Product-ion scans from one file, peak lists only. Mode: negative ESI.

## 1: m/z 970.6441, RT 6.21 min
{78.958 : 637, 79.956 : 52, 96.959 : 84, 96.968 : 89, 116.927 : 97, 128.035 : 66, 140.011 : 60, 143.045 : 47, 152.995 : 282, 168.040 : 42, 196.038 : 56, 224.070 : 79, 255.232 : 48, 256.229 : 38, 281.246 : 131, 283.263 : 999, 284.267 : 146, 301.005 : 72, 411.306 : 131, 412.311 : 51, 447.132 : 96, 508.337 : 295}

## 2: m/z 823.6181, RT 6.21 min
{78.958 : 88, 96.968 : 47, 152.994 : 27, 411.306 : 999, 412.311 : 162}

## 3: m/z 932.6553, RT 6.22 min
{78.958 : 357, 87.007 : 37, 96.959 : 27, 96.968 : 44, 116.927 : 90, 152.995 : 157, 168.043 : 23, 224.070 : 50, 241.012 : 63, 255.232 : 50, 281.247 : 558, 282.252 : 69, 283.262 : 162, 284.268 : 41, 301.027 : 46, 347.287 : 45, 410.296 : 46, 411.306 : 999, 412.311 : 183, 506.325 : 94}

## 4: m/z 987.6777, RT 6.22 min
{78.958 : 999, 96.960 : 31, 96.968 : 69, 116.927 : 39, 122.000 : 24, 140.010 : 509, 143.045 : 27, 152.994 : 220, 196.038 : 538, 221.005 : 26, 267.268 : 323, 281.251 : 57, 283.261 : 156, 301.033 : 48, 403.259 : 99, 411.306 : 58, 464.233 : 28, 464.318 : 906, 465.318 : 144, 497.512 : 24, 738.020 : 25, 771.926 : 23}

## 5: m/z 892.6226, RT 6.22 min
{71.013 : 29, 78.958 : 399, 96.959 : 77, 96.968 : 50, 116.927 : 49, 140.011 : 40, 152.995 : 143, 168.043 : 27, 196.038 : 98, 214.046 : 28, 241.012 : 59, 255.232 : 43, 281.246 : 35, 283.262 : 999, 284.268 : 95, 301.005 : 71, 411.305 : 142, 466.323 : 27, 480.305 : 135, 481.312 : 28, 637.393 : 29, 862.596 : 26}

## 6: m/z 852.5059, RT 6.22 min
{63.962 : 92, 78.958 : 999, 79.956 : 303, 96.959 : 313, 96.968 : 277, 116.927 : 106, 122.984 : 92, 143.045 : 88, 152.995 : 403, 161.909 : 68, 241.012 : 71, 253.217 : 85, 255.232 : 249, 276.962 : 69, 279.232 : 84, 281.246 : 190, 283.262 : 237, 301.016 : 251, 630.708 : 76}

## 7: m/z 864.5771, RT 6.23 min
{78.958 : 997, 96.959 : 88, 96.968 : 194, 116.927 : 278, 152.994 : 462, 158.004 : 58, 168.043 : 147, 241.012 : 194, 255.231 : 999, 256.238 : 106, 279.232 : 186, 281.246 : 164, 283.267 : 278, 301.033 : 91, 303.232 : 120, 327.232 : 235, 341.226 : 86, 411.306 : 108}

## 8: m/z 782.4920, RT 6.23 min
{59.013 : 49, 61.987 : 21, 78.958 : 633, 96.959 : 22, 96.968 : 105, 116.927 : 45, 128.035 : 23, 140.011 : 34, 152.994 : 606, 155.071 : 22, 196.035 : 22, 241.012 : 34, 255.232 : 999, 256.238 : 69, 281.246 : 47, 283.262 : 100, 284.268 : 38, 301.005 : 49, 303.232 : 136, 391.226 : 54, 409.236 : 44, 619.468 : 21}

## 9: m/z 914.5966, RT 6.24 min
{71.013 : 45, 78.958 : 457, 87.007 : 90, 96.959 : 79, 96.968 : 80, 116.927 : 140, 140.011 : 66, 152.995 : 262, 196.038 : 111, 241.012 : 52, 255.232 : 55, 279.232 : 43, 281.246 : 76, 283.262 : 999, 284.268 : 131, 301.016 : 106, 464.319 : 45, 480.307 : 160}

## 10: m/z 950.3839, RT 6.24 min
{78.958 : 999, 96.959 : 34, 96.968 : 133, 109.065 : 28, 116.927 : 63, 134.045 : 71, 140.011 : 27, 152.994 : 141, 158.925 : 99, 208.037 : 41, 241.011 : 147, 255.232 : 32, 272.958 : 49, 281.246 : 23, 283.262 : 125, 284.268 : 38, 301.011 : 50, 339.078 : 78, 346.054 : 48, 357.092 : 28, 408.013 : 54, 411.306 : 40}

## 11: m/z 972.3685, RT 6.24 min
{78.958 : 999, 96.959 : 34, 96.968 : 120, 116.927 : 49, 128.035 : 37, 134.046 : 70, 140.011 : 46, 152.995 : 166, 158.924 : 96, 196.038 : 32, 272.958 : 45, 281.246 : 30, 283.263 : 461, 284.267 : 126, 301.022 : 61, 339.078 : 102, 346.054 : 51, 408.013 : 48, 411.306 : 34, 508.336 : 60, 509.346 : 39, 705.273 : 39}

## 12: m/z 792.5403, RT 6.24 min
{59.013 : 134, 78.958 : 999, 96.968 : 69, 116.927 : 160, 128.035 : 48, 152.994 : 427, 168.043 : 162, 224.066 : 66, 241.012 : 124, 253.217 : 124, 254.220 : 70, 255.232 : 867, 256.238 : 87, 269.121 : 60, 269.249 : 106, 279.232 : 947, 280.236 : 76, 281.247 : 256, 283.264 : 275, 284.268 : 50, 301.033 : 105, 303.232 : 139}

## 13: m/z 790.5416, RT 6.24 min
{59.013 : 248, 61.946 : 38, 78.958 : 999, 96.968 : 101, 116.927 : 147, 128.035 : 48, 140.011 : 67, 152.995 : 327, 168.042 : 198, 224.066 : 38, 238.984 : 36, 241.012 : 42, 253.217 : 349, 255.232 : 464, 256.233 : 51, 279.232 : 77, 281.246 : 149, 283.265 : 288, 284.268 : 103, 301.016 : 98, 327.232 : 78, 390.049 : 36}

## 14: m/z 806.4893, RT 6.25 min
{59.013 : 41, 78.958 : 390, 96.968 : 53, 140.011 : 21, 152.995 : 358, 168.042 : 36, 224.070 : 54, 241.012 : 25, 253.217 : 28, 255.232 : 563, 256.237 : 53, 269.213 : 37, 279.232 : 21, 281.246 : 54, 282.252 : 26, 283.263 : 999, 284.269 : 76, 301.022 : 31, 391.226 : 25, 409.236 : 26, 508.336 : 30}

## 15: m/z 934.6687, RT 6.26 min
{78.958 : 70, 152.995 : 48, 224.070 : 45, 281.246 : 20, 283.262 : 507, 284.268 : 41, 347.287 : 37, 411.306 : 999, 412.311 : 185, 508.336 : 98}

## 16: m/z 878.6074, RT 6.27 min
{78.958 : 664, 79.956 : 51, 96.959 : 82, 96.968 : 174, 116.927 : 49, 140.011 : 39, 152.994 : 670, 196.038 : 41, 227.202 : 563, 228.206 : 27, 229.197 : 25, 241.012 : 29, 281.251 : 27, 283.242 : 66, 283.267 : 41, 327.231 : 156, 347.287 : 35, 411.305 : 999, 412.311 : 159, 452.278 : 49, 464.308 : 34, 465.319 : 29}

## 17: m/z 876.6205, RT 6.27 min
{78.958 : 999, 79.956 : 70, 96.959 : 120, 96.968 : 97, 116.927 : 260, 117.927 : 50, 140.011 : 302, 152.995 : 315, 168.043 : 52, 196.038 : 410, 241.012 : 64, 255.232 : 112, 267.267 : 209, 281.251 : 144, 283.261 : 355, 284.268 : 61, 301.016 : 137, 311.220 : 49, 395.311 : 55, 403.268 : 53, 411.306 : 70, 464.318 : 606}

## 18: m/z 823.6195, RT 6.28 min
{78.958 : 73, 96.968 : 38, 152.995 : 30, 283.263 : 24, 411.306 : 999, 412.311 : 148}

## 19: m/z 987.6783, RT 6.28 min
{78.958 : 999, 79.957 : 22, 96.959 : 30, 116.927 : 48, 122.000 : 36, 122.984 : 22, 140.010 : 416, 152.994 : 189, 196.038 : 517, 255.237 : 22, 267.268 : 300, 281.246 : 40, 283.262 : 102, 300.999 : 45, 301.039 : 26, 403.258 : 73, 411.297 : 29, 412.302 : 23, 464.318 : 945, 464.394 : 26, 465.317 : 130, 502.772 : 21}

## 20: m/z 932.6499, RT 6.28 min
{78.958 : 505, 96.959 : 41, 96.968 : 62, 116.927 : 73, 140.011 : 112, 152.994 : 195, 196.038 : 116, 224.070 : 64, 241.012 : 65, 255.232 : 49, 281.246 : 500, 282.252 : 43, 283.262 : 218, 284.268 : 37, 301.022 : 46, 347.287 : 47, 410.296 : 39, 411.306 : 999, 412.311 : 160, 464.316 : 94, 465.319 : 49, 506.325 : 131}

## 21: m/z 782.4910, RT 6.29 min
{59.013 : 42, 78.958 : 611, 96.968 : 80, 116.927 : 28, 140.011 : 40, 152.995 : 679, 196.038 : 21, 241.012 : 43, 255.232 : 999, 256.234 : 69, 279.232 : 30, 281.246 : 35, 283.262 : 95, 284.268 : 23, 300.999 : 33, 301.039 : 31, 303.232 : 137, 315.255 : 57, 391.227 : 71, 395.303 : 25, 409.236 : 42, 411.306 : 32}

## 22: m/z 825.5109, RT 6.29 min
{59.013 : 21, 78.958 : 136, 96.959 : 27, 96.968 : 36, 149.060 : 137, 152.995 : 62, 255.232 : 29, 281.246 : 24, 283.262 : 43, 347.287 : 25, 348.297 : 25, 395.311 : 569, 396.317 : 107, 411.306 : 928, 412.311 : 999, 413.311 : 240, 414.313 : 25}

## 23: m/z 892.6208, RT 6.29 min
{78.958 : 383, 79.956 : 27, 83.049 : 22, 87.007 : 24, 96.959 : 54, 96.968 : 47, 99.925 : 23, 116.927 : 38, 140.011 : 48, 152.994 : 129, 196.038 : 97, 214.049 : 35, 241.012 : 52, 255.232 : 62, 281.246 : 33, 283.262 : 999, 284.269 : 100, 301.016 : 50, 411.306 : 124, 412.311 : 67, 413.310 : 25, 480.306 : 121}

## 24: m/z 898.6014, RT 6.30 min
{78.958 : 999, 79.956 : 85, 96.959 : 95, 96.968 : 178, 116.927 : 919, 140.010 : 217, 141.016 : 91, 152.994 : 452, 196.038 : 330, 203.824 : 51, 227.199 : 52, 241.012 : 67, 255.232 : 105, 267.268 : 114, 281.246 : 124, 283.262 : 740, 284.268 : 89, 301.005 : 142, 301.044 : 54, 464.317 : 724, 465.319 : 62, 480.305 : 126}

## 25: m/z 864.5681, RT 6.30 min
{71.013 : 82, 78.958 : 999, 96.968 : 125, 116.927 : 174, 152.994 : 387, 168.043 : 121, 224.066 : 96, 227.202 : 733, 228.206 : 324, 241.012 : 146, 255.232 : 854, 256.238 : 83, 279.232 : 128, 281.246 : 173, 282.252 : 89, 283.267 : 291, 301.016 : 154, 303.232 : 89, 327.231 : 231, 395.311 : 155, 396.316 : 381, 397.318 : 134}

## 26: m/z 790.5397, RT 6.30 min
{59.013 : 152, 78.958 : 519, 83.049 : 37, 96.968 : 48, 116.927 : 31, 128.035 : 27, 140.011 : 52, 152.995 : 221, 168.043 : 103, 196.038 : 30, 224.070 : 36, 241.012 : 45, 253.217 : 188, 255.232 : 270, 279.232 : 58, 281.248 : 75, 283.266 : 160, 284.268 : 69, 301.027 : 54, 327.232 : 46, 394.301 : 173, 395.311 : 999}

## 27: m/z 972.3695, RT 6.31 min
{78.958 : 999, 96.959 : 32, 96.968 : 113, 116.927 : 66, 134.046 : 52, 140.011 : 44, 152.995 : 145, 158.925 : 81, 196.038 : 40, 208.037 : 33, 224.070 : 53, 272.958 : 45, 281.246 : 46, 283.262 : 583, 284.267 : 203, 301.027 : 70, 339.077 : 88, 346.054 : 35, 408.013 : 60, 411.305 : 84, 508.340 : 89, 509.346 : 51}

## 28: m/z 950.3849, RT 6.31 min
{78.958 : 999, 96.959 : 36, 96.968 : 150, 109.065 : 25, 116.927 : 54, 134.046 : 65, 152.995 : 152, 158.924 : 77, 196.038 : 26, 241.012 : 130, 255.232 : 55, 272.958 : 39, 281.246 : 28, 283.263 : 199, 284.268 : 54, 301.022 : 47, 339.078 : 77, 346.054 : 52, 408.013 : 48, 411.308 : 85, 412.302 : 31, 603.322 : 24}

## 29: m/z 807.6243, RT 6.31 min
{78.958 : 158, 96.969 : 22, 152.995 : 128, 255.232 : 109, 256.237 : 56, 281.247 : 64, 283.263 : 221, 284.268 : 107, 395.311 : 22, 411.306 : 999, 412.311 : 173}

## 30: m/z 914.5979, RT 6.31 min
{78.958 : 464, 79.956 : 24, 80.964 : 25, 87.007 : 48, 96.959 : 61, 96.968 : 92, 116.927 : 100, 140.011 : 46, 152.994 : 204, 196.039 : 104, 227.199 : 178, 228.206 : 25, 241.012 : 46, 255.232 : 48, 279.232 : 38, 281.246 : 49, 283.263 : 999, 284.270 : 101, 301.033 : 55, 307.043 : 24, 480.306 : 160, 790.465 : 26}

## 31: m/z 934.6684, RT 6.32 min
{78.958 : 67, 152.995 : 32, 224.070 : 38, 283.262 : 478, 284.268 : 46, 347.288 : 37, 411.306 : 999, 412.311 : 174, 508.336 : 100}

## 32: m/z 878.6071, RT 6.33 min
{63.962 : 23, 78.958 : 782, 79.956 : 46, 96.959 : 52, 96.968 : 192, 116.928 : 55, 140.011 : 45, 152.995 : 788, 196.038 : 49, 227.199 : 615, 228.206 : 30, 241.012 : 33, 281.246 : 32, 283.236 : 111, 301.022 : 32, 327.231 : 186, 347.287 : 38, 411.306 : 999, 412.311 : 155, 452.281 : 52, 464.309 : 55, 465.319 : 51}

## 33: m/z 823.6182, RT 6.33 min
{78.958 : 56, 152.994 : 21, 411.306 : 999, 412.310 : 165}

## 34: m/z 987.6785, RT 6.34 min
{78.958 : 999, 96.959 : 22, 96.968 : 41, 116.927 : 38, 140.011 : 430, 152.995 : 185, 196.038 : 551, 197.041 : 28, 265.253 : 32, 267.269 : 310, 268.270 : 46, 281.246 : 42, 283.262 : 111, 301.011 : 38, 403.260 : 83, 411.306 : 36, 464.309 : 884, 464.394 : 27, 465.321 : 125}

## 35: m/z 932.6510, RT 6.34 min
{78.958 : 694, 96.959 : 72, 96.968 : 90, 116.927 : 154, 140.010 : 105, 152.994 : 268, 196.038 : 130, 224.070 : 51, 227.203 : 46, 241.010 : 118, 255.232 : 47, 267.268 : 71, 281.246 : 468, 283.262 : 332, 284.268 : 70, 301.011 : 65, 410.296 : 83, 411.305 : 999, 412.311 : 182, 464.317 : 127, 465.319 : 85, 506.324 : 93}

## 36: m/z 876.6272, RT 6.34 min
{78.958 : 999, 79.956 : 81, 87.007 : 41, 96.959 : 114, 96.968 : 103, 116.927 : 357, 117.928 : 56, 118.926 : 62, 140.011 : 264, 152.994 : 368, 168.043 : 54, 196.038 : 348, 241.012 : 89, 255.232 : 89, 267.269 : 201, 281.246 : 136, 283.263 : 327, 301.005 : 57, 395.311 : 72, 411.306 : 44, 464.319 : 660, 465.319 : 97}

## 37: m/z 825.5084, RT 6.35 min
{78.958 : 176, 96.959 : 24, 96.968 : 29, 149.060 : 74, 152.994 : 66, 255.232 : 32, 281.246 : 25, 283.262 : 53, 301.033 : 26, 377.296 : 22, 394.298 : 42, 395.310 : 999, 396.316 : 211, 411.306 : 579, 412.311 : 658, 413.310 : 136}

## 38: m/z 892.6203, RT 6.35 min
{78.958 : 570, 79.956 : 47, 83.049 : 34, 96.959 : 75, 96.968 : 58, 116.927 : 54, 140.011 : 59, 152.995 : 182, 168.043 : 34, 196.036 : 93, 214.049 : 28, 227.199 : 141, 228.206 : 88, 241.012 : 61, 255.232 : 72, 281.246 : 60, 283.262 : 999, 284.268 : 99, 301.022 : 76, 411.307 : 127, 412.311 : 77, 480.303 : 113}

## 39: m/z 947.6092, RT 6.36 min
{78.958 : 315, 96.968 : 32, 116.927 : 28, 140.011 : 45, 152.995 : 90, 196.038 : 125, 214.049 : 24, 227.199 : 176, 241.012 : 37, 283.262 : 999, 284.268 : 108, 411.306 : 20, 480.305 : 89}

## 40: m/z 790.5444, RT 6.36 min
{59.013 : 230, 78.958 : 999, 83.049 : 34, 96.968 : 86, 116.927 : 91, 140.011 : 76, 152.995 : 322, 168.042 : 164, 196.038 : 58, 224.066 : 43, 227.199 : 48, 241.012 : 35, 253.217 : 351, 255.232 : 439, 256.238 : 34, 279.232 : 81, 281.246 : 120, 283.265 : 310, 284.268 : 90, 301.039 : 51, 327.232 : 94, 395.311 : 95}

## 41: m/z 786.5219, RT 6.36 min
{59.013 : 58, 78.958 : 684, 96.968 : 94, 109.065 : 47, 128.035 : 41, 140.011 : 49, 143.045 : 30, 152.995 : 522, 168.043 : 40, 196.038 : 48, 227.199 : 34, 241.012 : 35, 255.232 : 43, 279.232 : 66, 281.246 : 999, 282.253 : 108, 283.262 : 250, 301.033 : 50, 411.307 : 138, 412.311 : 49, 417.244 : 28, 435.255 : 37}

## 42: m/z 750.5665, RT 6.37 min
{59.013 : 37, 69.033 : 27, 78.958 : 361, 96.968 : 37, 109.065 : 137, 125.059 : 22, 128.033 : 21, 152.995 : 129, 153.053 : 21, 168.043 : 62, 224.070 : 83, 227.163 : 81, 227.199 : 999, 228.206 : 70, 241.012 : 66, 242.080 : 25, 255.232 : 51, 281.246 : 50, 283.262 : 920, 284.268 : 90, 301.027 : 24, 452.281 : 78}

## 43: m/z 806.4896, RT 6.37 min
{59.013 : 25, 78.958 : 278, 96.968 : 30, 152.995 : 267, 168.043 : 27, 224.070 : 52, 255.232 : 395, 256.237 : 34, 269.212 : 21, 279.233 : 21, 281.246 : 36, 283.262 : 999, 284.268 : 67, 411.307 : 26, 508.331 : 30}

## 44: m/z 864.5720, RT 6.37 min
{71.013 : 92, 78.958 : 999, 96.968 : 143, 116.927 : 235, 152.995 : 450, 160.141 : 86, 168.043 : 175, 224.070 : 115, 227.202 : 467, 228.205 : 215, 241.011 : 282, 255.232 : 931, 256.233 : 105, 279.232 : 145, 281.246 : 212, 283.267 : 306, 301.033 : 77, 303.232 : 79, 327.233 : 230, 395.311 : 168, 396.317 : 282, 397.318 : 167}

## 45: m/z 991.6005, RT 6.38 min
{78.958 : 528, 96.969 : 62, 116.927 : 36, 128.033 : 23, 140.011 : 41, 152.995 : 999, 160.141 : 65, 196.038 : 51, 227.199 : 28, 255.232 : 23, 281.246 : 35, 283.263 : 111, 284.268 : 21, 301.022 : 70, 327.232 : 21, 411.306 : 43, 437.270 : 154, 438.263 : 24, 464.319 : 20, 466.323 : 20, 469.256 : 41}

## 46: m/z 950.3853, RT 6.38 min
{78.958 : 999, 96.959 : 41, 96.968 : 167, 109.065 : 48, 116.927 : 74, 134.046 : 42, 140.011 : 35, 152.994 : 209, 158.925 : 75, 196.035 : 42, 227.203 : 36, 241.011 : 166, 255.233 : 105, 272.958 : 55, 281.246 : 33, 283.263 : 243, 284.267 : 99, 285.269 : 51, 300.999 : 37, 339.079 : 73, 346.054 : 35, 408.013 : 35}

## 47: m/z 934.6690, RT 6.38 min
{78.958 : 145, 116.927 : 22, 152.995 : 70, 224.070 : 36, 241.011 : 21, 283.262 : 531, 284.267 : 51, 346.284 : 24, 347.287 : 38, 411.306 : 999, 412.311 : 160, 508.336 : 105}

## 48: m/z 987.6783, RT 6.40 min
{78.958 : 999, 96.959 : 26, 96.968 : 28, 109.065 : 22, 116.927 : 33, 122.000 : 39, 128.035 : 25, 140.010 : 412, 152.994 : 203, 157.123 : 40, 160.141 : 60, 196.038 : 587, 255.232 : 34, 267.268 : 357, 268.270 : 34, 281.246 : 33, 283.262 : 101, 284.268 : 23, 301.016 : 34, 403.257 : 73, 464.318 : 970, 465.318 : 162}

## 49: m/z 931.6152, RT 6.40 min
{74.024 : 31, 78.958 : 999, 96.959 : 32, 96.968 : 81, 111.044 : 36, 116.927 : 108, 140.011 : 337, 152.994 : 238, 196.038 : 403, 241.011 : 115, 253.217 : 66, 255.232 : 40, 267.268 : 279, 281.247 : 91, 282.252 : 30, 283.263 : 251, 284.268 : 41, 301.011 : 47, 403.259 : 38, 411.306 : 36, 464.309 : 660, 465.321 : 122}

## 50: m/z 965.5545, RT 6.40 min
{78.958 : 999, 96.959 : 86, 96.968 : 164, 109.065 : 94, 116.927 : 69, 128.033 : 72, 140.011 : 228, 143.045 : 58, 152.994 : 409, 157.123 : 99, 160.141 : 113, 196.038 : 244, 214.049 : 129, 227.199 : 72, 241.011 : 308, 255.232 : 111, 257.226 : 227, 281.246 : 101, 283.264 : 228, 301.218 : 949, 302.220 : 146, 498.264 : 72}

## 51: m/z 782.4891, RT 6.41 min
{59.013 : 62, 78.958 : 649, 96.968 : 90, 116.927 : 24, 140.011 : 40, 152.995 : 592, 160.141 : 36, 227.199 : 31, 241.012 : 30, 255.232 : 999, 256.233 : 79, 279.232 : 24, 281.246 : 36, 283.262 : 98, 284.268 : 26, 301.033 : 29, 303.232 : 156, 313.240 : 31, 314.242 : 30, 315.249 : 44, 391.227 : 54, 409.236 : 50}

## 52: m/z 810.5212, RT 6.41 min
{59.013 : 145, 78.958 : 999, 83.049 : 60, 96.968 : 75, 140.011 : 82, 152.995 : 626, 160.141 : 127, 168.043 : 58, 171.100 : 56, 227.199 : 65, 241.012 : 92, 255.233 : 219, 281.246 : 239, 282.252 : 120, 283.263 : 660, 284.268 : 149, 287.224 : 68, 301.027 : 71, 303.232 : 74, 395.311 : 897, 396.317 : 884, 397.318 : 105}

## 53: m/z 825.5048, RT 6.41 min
{59.013 : 75, 78.958 : 527, 83.049 : 33, 96.959 : 75, 96.968 : 85, 116.927 : 46, 140.011 : 36, 143.045 : 35, 152.995 : 269, 168.040 : 37, 241.012 : 60, 255.232 : 100, 281.246 : 70, 283.262 : 464, 284.268 : 84, 300.999 : 50, 301.039 : 51, 301.213 : 85, 395.311 : 228, 411.307 : 999, 411.369 : 43, 412.311 : 201}

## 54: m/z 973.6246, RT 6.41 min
{78.958 : 716, 96.968 : 65, 116.927 : 74, 128.035 : 35, 140.010 : 100, 152.995 : 170, 158.925 : 38, 168.043 : 37, 196.038 : 191, 214.049 : 38, 253.217 : 802, 254.219 : 99, 255.232 : 34, 281.246 : 63, 283.262 : 999, 284.268 : 116, 301.011 : 53, 309.279 : 45, 408.013 : 36, 450.305 : 30, 464.308 : 33, 480.306 : 85}

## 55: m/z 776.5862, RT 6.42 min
{59.013 : 42, 78.958 : 426, 96.968 : 31, 116.927 : 38, 152.995 : 150, 168.042 : 121, 224.066 : 25, 227.203 : 31, 241.012 : 20, 253.217 : 999, 254.220 : 88, 255.233 : 66, 281.247 : 66, 283.263 : 759, 284.268 : 88, 301.027 : 31, 309.279 : 22, 313.240 : 24, 703.547 : 31}

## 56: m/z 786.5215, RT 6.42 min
{59.013 : 40, 71.013 : 25, 78.958 : 672, 81.034 : 24, 87.007 : 24, 96.968 : 90, 109.065 : 37, 140.011 : 61, 152.994 : 528, 168.043 : 46, 193.159 : 77, 196.038 : 60, 241.012 : 29, 255.232 : 54, 279.232 : 71, 281.246 : 999, 282.251 : 104, 283.263 : 261, 284.268 : 36, 301.022 : 64, 417.244 : 60, 436.280 : 33}

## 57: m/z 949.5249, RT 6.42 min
{78.958 : 999, 96.959 : 56, 96.968 : 171, 109.065 : 88, 116.926 : 102, 134.046 : 49, 140.011 : 61, 152.994 : 241, 158.925 : 70, 160.141 : 44, 196.038 : 91, 227.203 : 49, 241.012 : 226, 253.217 : 89, 255.231 : 111, 272.958 : 47, 283.262 : 550, 284.268 : 262, 285.274 : 44, 301.022 : 79, 339.077 : 50, 408.013 : 48}

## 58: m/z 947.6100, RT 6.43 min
{78.958 : 548, 96.959 : 34, 96.968 : 82, 116.927 : 97, 140.011 : 53, 152.995 : 174, 157.121 : 24, 158.925 : 25, 160.141 : 27, 196.038 : 119, 214.049 : 27, 227.203 : 135, 241.011 : 88, 255.232 : 25, 281.246 : 53, 283.262 : 999, 283.293 : 23, 284.268 : 127, 301.027 : 45, 480.306 : 115}

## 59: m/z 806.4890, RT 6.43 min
{59.013 : 21, 78.958 : 229, 96.968 : 25, 152.995 : 196, 168.042 : 25, 224.070 : 52, 253.217 : 22, 255.232 : 292, 256.237 : 28, 281.247 : 24, 283.262 : 999, 284.268 : 59, 313.239 : 60, 508.336 : 39}

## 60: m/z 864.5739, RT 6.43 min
{78.958 : 999, 96.968 : 133, 116.927 : 192, 152.995 : 365, 160.141 : 80, 168.043 : 128, 224.070 : 91, 227.203 : 93, 241.011 : 148, 253.217 : 123, 255.232 : 836, 256.238 : 57, 279.233 : 155, 281.247 : 173, 282.252 : 90, 283.267 : 317, 284.268 : 102, 301.016 : 120, 303.232 : 98, 327.232 : 239, 341.226 : 75, 396.317 : 66}

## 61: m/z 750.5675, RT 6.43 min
{59.013 : 50, 69.034 : 31, 78.958 : 606, 96.968 : 67, 107.049 : 36, 109.065 : 230, 125.059 : 45, 152.995 : 266, 153.056 : 49, 168.043 : 77, 171.100 : 32, 224.070 : 77, 227.163 : 109, 227.199 : 979, 228.206 : 60, 241.011 : 103, 255.232 : 96, 281.246 : 93, 283.262 : 999, 284.268 : 87, 301.011 : 43, 452.281 : 62}

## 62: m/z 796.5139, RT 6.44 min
{59.013 : 118, 69.033 : 41, 71.013 : 49, 78.958 : 999, 96.968 : 106, 116.927 : 43, 140.011 : 130, 152.994 : 411, 168.043 : 117, 241.012 : 88, 255.233 : 298, 256.238 : 91, 269.249 : 99, 279.232 : 97, 281.247 : 439, 282.252 : 150, 283.262 : 246, 300.999 : 71, 303.232 : 130, 304.238 : 84, 305.249 : 80, 436.280 : 46}

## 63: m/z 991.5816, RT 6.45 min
{78.958 : 999, 96.968 : 88, 116.927 : 89, 140.011 : 247, 143.045 : 44, 152.995 : 824, 153.999 : 50, 196.038 : 311, 203.179 : 42, 214.049 : 93, 241.012 : 43, 253.218 : 324, 257.226 : 221, 281.246 : 60, 283.263 : 168, 301.027 : 77, 301.218 : 746, 302.220 : 79, 437.260 : 94, 466.325 : 102, 467.330 : 72, 498.264 : 92}

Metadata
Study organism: Rattus norvegicus
MS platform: Thermo Q Exactive HF-X Orbitrap
Method: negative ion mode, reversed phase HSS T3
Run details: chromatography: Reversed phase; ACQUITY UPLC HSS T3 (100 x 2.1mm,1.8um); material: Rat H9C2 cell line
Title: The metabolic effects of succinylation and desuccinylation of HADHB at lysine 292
